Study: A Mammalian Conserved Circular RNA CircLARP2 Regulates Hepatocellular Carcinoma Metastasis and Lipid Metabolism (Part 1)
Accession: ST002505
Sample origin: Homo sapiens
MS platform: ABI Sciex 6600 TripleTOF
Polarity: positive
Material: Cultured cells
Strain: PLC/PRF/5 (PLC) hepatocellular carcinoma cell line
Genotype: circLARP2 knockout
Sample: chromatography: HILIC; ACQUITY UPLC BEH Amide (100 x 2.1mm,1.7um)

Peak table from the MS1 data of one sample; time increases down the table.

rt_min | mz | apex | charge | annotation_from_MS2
14.15 | 604.601 | 4.7e8 | 1 | C40H78NO2+
14.15 | 644.594 | 5.0e7 | 1 |
14.15 | 586.591 | 3.8e7 | 1 |
14.17 | 794.685 | 4.6e8 | 1 | C48H93NO8 [M+H-H2O]+
14.17 | 834.677 | 2.4e8 | 1 |
14.17 | 632.629 | 2.1e8 | 1 |
14.17 | 829.715 | 7.5e7 | 1 |
14.18 | 812.695 | 3.1e8 | 1 | HexCer 42:1;O2, C48H93NO8 [M+H]+
14.21 | 817.714 | 1.5e8 | 1 |
14.25 | 630.617 | 2.9e8 | 1 | C42H80NO2+
14.25 | 649.631 | 3.7e7 | - |
14.30 | 670.609 | 9.0e7 | 1 |
14.45 | 650.643 | 6.6e7 | 1 |
14.51 | 624.628 | 3.6e7 | 1 |
14.53 | 830.696 | 3.4e7 | 1 | C48H97NO7P+
14.56 | 644.633 | 3.5e7 | 1 | C43H82NO2+
14.64 | 618.617 | 2.5e8 | 1 | C41H80NO2+
14.64 | 658.609 | 9.2e7 | 1 |
14.64 | 636.627 | 6.7e7 | 1 | Cer 41:1;O2, C41H81NO3 [M+H]+
14.71 | 898.724 | 5.6e7 | 1 | C52H100NO8P [M+H]+
14.80 | 872.708 | 1.2e8 | 1 | C50H98NO8P [M+H]+
14.80 | 647.557 | 9.5e7 | 1 |
14.80 | 605.547 | 3.3e7 | 1 |
14.82 | 843.729 | 6.6e7 | 1 |
15.05 | 658.648 | 5.0e7 | 1 |
15.09 | 822.716 | 4.4e7 | 1 |
15.09 | 840.726 | 3.2e7 | 1 | HexCer 44:1;O2, C50H97NO8 [M+H]+
15.11 | 632.632 | 1.4e9 | 1 | C42H82NO2+
15.11 | 650.643 | 3.8e8 | 1 | Cer 42:1;O2, C42H83NO3 [M+H]+
15.11 | 672.625 | 1.9e8 | 1 |
15.11 | 264.268 | 1.1e8 | 1 |
15.11 | 614.622 | 1.0e8 | 1 |
15.14 | 1322.261 | 6.8e7 | 1 |
15.45 | 652.659 | 5.0e7 | 1 | Cer 42:0;O2, C42H85NO3 [M+H]+
15.57 | 646.648 | 5.2e7 | 1 |
15.66 | 900.739 | 3.6e7 | 1 | C52H102NO8P [M+H]+
15.67 | 967.818 | 3.4e7 | 1 |
15.86 | 882.731 | 1.1e8 | 1 |
15.86 | 636.664 | 5.3e7 | 1 |
15.93 | 678.674 | 3.3e7 | 1 | Cer 44:1;O2, C44H87NO3 [M+H]+
15.95 | 660.663 | 1.1e8 | 1 | C44H86NO2+
15.95 | 1390.973 | 4.0e7 | 1 |
15.96 | 547.471 | 7.1e7 | 1 | C35H63O4+
15.96 | 1373.946 | 6.8e7 | 1 |
15.99 | 575.502 | 8.3e7 | 1 |
16.04 | 1399.962 | 8.1e7 | 1 |
16.04 | 1416.987 | 5.7e7 | 1 |
16.06 | 573.486 | 5.4e7 | 1 |
16.11 | 1425.977 | 4.1e7 | 1 |
16.26 | 969.833 | 8.6e7 | 1 |
16.35 | 1423.958 | 3.3e7 | 1 |
16.37 | 1419.003 | 1.0e8 | 1 |
16.39 | 1401.977 | 1.6e8 | 1 |
16.40 | 863.689 | 6.9e8 | 1 |
16.40 | 880.715 | 4.9e8 | 1 |
16.40 | 908.747 | 4.4e8 | 1 |
16.40 | 575.502 | 2.9e8 | 1 |
16.45 | 1427.992 | 1.5e8 | 1 |
16.45 | 1445.019 | 9.6e7 | 1 |
16.45 | 766.690 | 4.8e7 | 1 | TG 44:1, C47H88O6 [M+NH4]+
16.46 | 794.720 | 3.7e7 | 1 |
16.46 | 1449.972 | 3.6e7 | 1 |
16.48 | 601.518 | 1.6e8 | 1 | C39H70O5 [M+H-H2O]+
16.48 | 792.706 | 6.5e7 | 1 |
16.48 | 820.736 | 5.1e7 | 1 |
16.50 | 1454.008 | 4.9e7 | 1 |
16.50 | 1471.035 | 3.5e7 | 1 |
16.51 | 818.721 | 3.4e7 | 1 |
16.57 | 1415.993 | 3.5e7 | 1 |
16.62 | 589.518 | 3.8e7 | 1 | C38H69O4+
16.67 | 894.753 | 3.9e7 | 1 |
16.67 | 922.783 | 3.3e7 | 1 |
16.74 | 575.502 | 1.6e8 | 1 |
16.74 | 1430.008 | 1.6e8 | 1 |
16.74 | 1447.034 | 1.0e8 | 1 |
16.74 | 1403.993 | 5.2e7 | 1 |
16.74 | 1023.881 | 3.9e7 | 1 |
16.74 | 1421.019 | 3.4e7 | 1 |
16.75 | 1451.989 | 3.5e7 | 1 |
16.77 | 603.533 | 1.7e8 | 1 | C39H71O4+
16.79 | 601.518 | 9.4e7 | 1 | C39H69O4+
16.80 | 1456.024 | 8.1e7 | 1 |
16.80 | 1473.050 | 6.2e7 | 1 |
16.82 | 870.752 | 3.2e7 | 1 |
16.90 | 768.706 | 8.9e7 | 1 |
16.90 | 495.440 | 6.2e7 | 1 | C31H59O4+
16.91 | 820.736 | 6.2e8 | 1 | TG 48:2, C51H94O6 [M+NH4]+
16.91 | 794.721 | 4.4e8 | 1 |
16.91 | 549.487 | 1.7e8 | 1 |
16.91 | 521.455 | 1.4e8 | 1 | C33H61O4+
16.91 | 523.472 | 5.0e7 | 1 |
16.92 | 848.766 | 2.2e8 | 1 |
16.94 | 547.471 | 7.1e7 | 1 | C35H63O4+
16.94 | 825.692 | 5.1e7 | 1 | C51H94O6 [M+Na]+
16.95 | 846.752 | 3.3e8 | 1 | TG 50:3, C53H96O6 [M+NH4]+
16.98 | 874.782 | 1.3e8 | 1 |
17.02 | 872.768 | 1.5e8 | 1 |
17.04 | 1458.039 | 4.3e7 | 1 |
17.04 | 578.521 | 4.2e7 | - |
17.04 | 1432.023 | 3.4e7 | 1 |
17.04 | 1475.066 | 3.2e7 | 1 |
17.07 | 369.351 | 2.3e8 | 1 | C27H45+
17.07 | 922.784 | 1.8e8 | 1 |
17.07 | 948.800 | 1.3e8 | 1 |
17.07 | 714.617 | 7.5e7 | 1 | CE 22:6, C49H76O2 [M+NH4]+
17.07 | 896.768 | 5.0e7 | 1 | C57H98O6 [M+NH4]+
17.07 | 1077.928 | 3.2e7 | 1 |
17.10 | 834.752 | 2.4e8 | 1 | TG 49:2, C52H96O6 [M+NH4]+
17.10 | 808.737 | 1.4e8 | 1 |
17.10 | 1051.912 | 6.0e7 | 1 |
17.10 | 535.471 | 3.7e7 | 1 | C34H63O4+
17.10 | 563.503 | 3.6e7 | 1 | C36H68O5 [M+H-H2O]+
17.11 | 862.782 | 9.2e7 | 1 |
17.14 | 860.768 | 1.2e8 | 1 | TG 51:3, C54H98O6 [M+NH4]+
17.15 | 888.799 | 5.0e7 | 1 |
17.19 | 886.784 | 4.5e7 | 1 | TG 53:4, C56H100O6 [M+NH4]+
17.19 | 952.828 | 3.9e7 | 1 |
17.20 | 924.799 | 1.1e8 | 1 | TG 56:6, C59H102O6 [M+NH4]+
17.21 | 898.784 | 1.1e8 | 1 |
17.24 | 853.724 | 1.1e8 | 1 | C53H98O6 [M+Na]+
17.24 | 827.708 | 5.8e7 | 1 | C51H96O6 [M+Na]+
17.26 | 549.487 | 7.7e8 | 1 | C35H65O4+
17.26 | 577.518 | 4.1e8 | 1 |
17.26 | 603.533 | 3.0e8 | 1 | C39H71O4+
17.26 | 523.471 | 2.6e8 | 1 | C33H63O4+
17.28 | 848.768 | 2.2e9 | 1 | TG 50:2, C53H98O6 [M+NH4]+
17.28 | 822.752 | 1.3e9 | 1 | TG 48:1, C51H96O6 [M+NH4]+
17.28 | 575.502 | 5.2e8 | 1 |
17.28 | 796.737 | 2.1e8 | 1 | TG 46:0, C49H94O6 [M+NH4]+
17.28 | 551.502 | 1.1e8 | 1 |
17.29 | 874.783 | 1.4e9 | 1 |
17.33 | 601.518 | 1.4e8 | 1 | C39H69O4+
17.34 | 879.739 | 6.9e7 | 1 |
17.36 | 900.799 | 5.1e8 | 1 |
17.38 | 928.829 | 1.0e8 | 1 |
17.38 | 905.755 | 4.0e7 | 1 |
17.39 | 926.815 | 1.5e8 | 1 | TG 56:5, C59H104O6 [M+NH4]+
17.39 | 1053.928 | 4.2e7 | 1 |
17.39 | 1079.943 | 4.1e7 | 1 |
17.39 | 951.818 | 3.5e7 | - |
17.41 | 916.829 | 5.4e7 | 1 | C58H110NO6+
17.42 | 563.502 | 2.3e8 | 1 | C36H67O4+
17.42 | 589.518 | 1.6e8 | 1 |
17.42 | 649.518 | 9.7e7 | 1 |
17.42 | 867.739 | 8.5e7 | 1 |
17.42 | 893.755 | 5.2e7 | 1 | C56H102O6 [M+Na]+
17.42 | 535.508 | 5.1e7 | - |
17.42 | 841.724 | 4.4e7 | 1 |
17.42 | 591.533 | 3.7e7 | 1 | C38H71O4+
17.43 | 862.784 | 8.7e8 | 1 |
17.43 | 888.799 | 5.2e8 | 1 | TG 53:3, C56H102O6 [M+NH4]+
17.43 | 836.768 | 4.4e8 | 1 | TG 49:1, C52H98O6 [M+NH4]+
17.43 | 906.792 | 8.0e7 | 1 |
17.43 | 810.753 | 7.6e7 | 1 |
17.43 | 537.487 | 6.0e7 | 1 |
17.45 | 640.601 | 5.1e7 | 1 | CE 16:1, C43H74O2 [M+NH4]+
17.45 | 1263.170 | 4.6e7 | 1 |
17.45 | 645.557 | 4.3e7 | 1 |
17.45 | 623.502 | 4.1e7 | 1 |
17.45 | 1237.154 | 3.7e7 | 1 |
17.47 | 952.830 | 7.0e7 | - | TG 58:6, C61H106O6 [M+NH4]+
17.49 | 369.351 | 1.5e9 | 1 | C27H45+
17.49 | 666.617 | 8.2e7 | 1 | CE 18:2, C45H76O2 [M+NH4]+
17.51 | 671.573 | 7.7e7 | 1 |
17.51 | 953.834 | 5.2e7 | - |
17.51 | 978.846 | 4.8e7 | 1 | TG 60:7, C63H108O6 [M+NH4]+
17.52 | 908.809 | 1.0e8 | 1 |
17.52 | 914.815 | 9.6e7 | 1 | TG 55:4, C58H104O6 [M+NH4]+
17.53 | 881.755 | 9.1e7 | 1 | C55H102O6 [M+Na]+
17.53 | 907.771 | 8.6e7 | - | C57H104NaO6+
17.53 | 563.539 | 6.6e7 | 1 |
17.53 | 882.792 | 3.5e7 | 1 |
17.54 | 930.844 | 1.5e8 | 1 |
17.57 | 876.799 | 3.8e9 | 1 | TG 52:2, C55H102O6 [M+NH4]+
17.57 | 902.815 | 2.4e9 | 1 | TG 54:3, C57H104O6 [M+NH4]+
17.57 | 603.533 | 1.2e9 | 1 | C39H71O4+
17.58 | 850.784 | 1.6e9 | 1 |
17.58 | 577.518 | 1.4e9 | 1 | C37H69O4+
17.58 | 551.502 | 3.7e8 | 1 |
17.60 | 824.768 | 2.6e8 | 1 |
17.65 | 928.831 | 3.1e8 | 1 | TG 56:4, C59H106O6 [M+NH4]+
17.65 | 575.502 | 9.1e7 | 1 |
17.65 | 629.549 | 6.1e7 | 1 | C41H73O4+
17.65 | 744.663 | 5.6e7 | 1 | CE 24:5, C51H82O2 [M+NH4]+
17.66 | 369.351 | 2.9e8 | 1 | C27H45+
17.66 | 601.518 | 3.5e7 | 1 | C39H69O4+
17.68 | 954.846 | 9.2e7 | 1 | TG 58:5, C61H108O6 [M+NH4]+
17.68 | 770.679 | 5.6e7 | 1 |
17.71 | 617.549 | 1.6e8 | 1 |
17.71 | 589.554 | 1.1e8 | - |
17.71 | 895.770 | 5.0e7 | 1 | C56H104O6 [M+Na]+
17.71 | 936.836 | 4.4e7 | 1 | C61H110NO5+
17.73 | 890.815 | 9.3e8 | 1 | TG 53:2, C56H104O6 [M+NH4]+
17.73 | 916.831 | 5.4e8 | 1 | TG 55:3, C58H106O6 [M+NH4]+
17.73 | 864.799 | 5.0e8 | 1 | TG 51:1, C54H102O6 [M+NH4]+
17.73 | 591.534 | 2.2e8 | 1 |
17.73 | 834.789 | 2.1e8 | 1 |
17.73 | 549.487 | 1.0e8 | 1 | C35H65O4+
17.73 | 565.518 | 7.4e7 | 1 | C36H69O4+
17.73 | 944.860 | 6.9e7 | 1 |
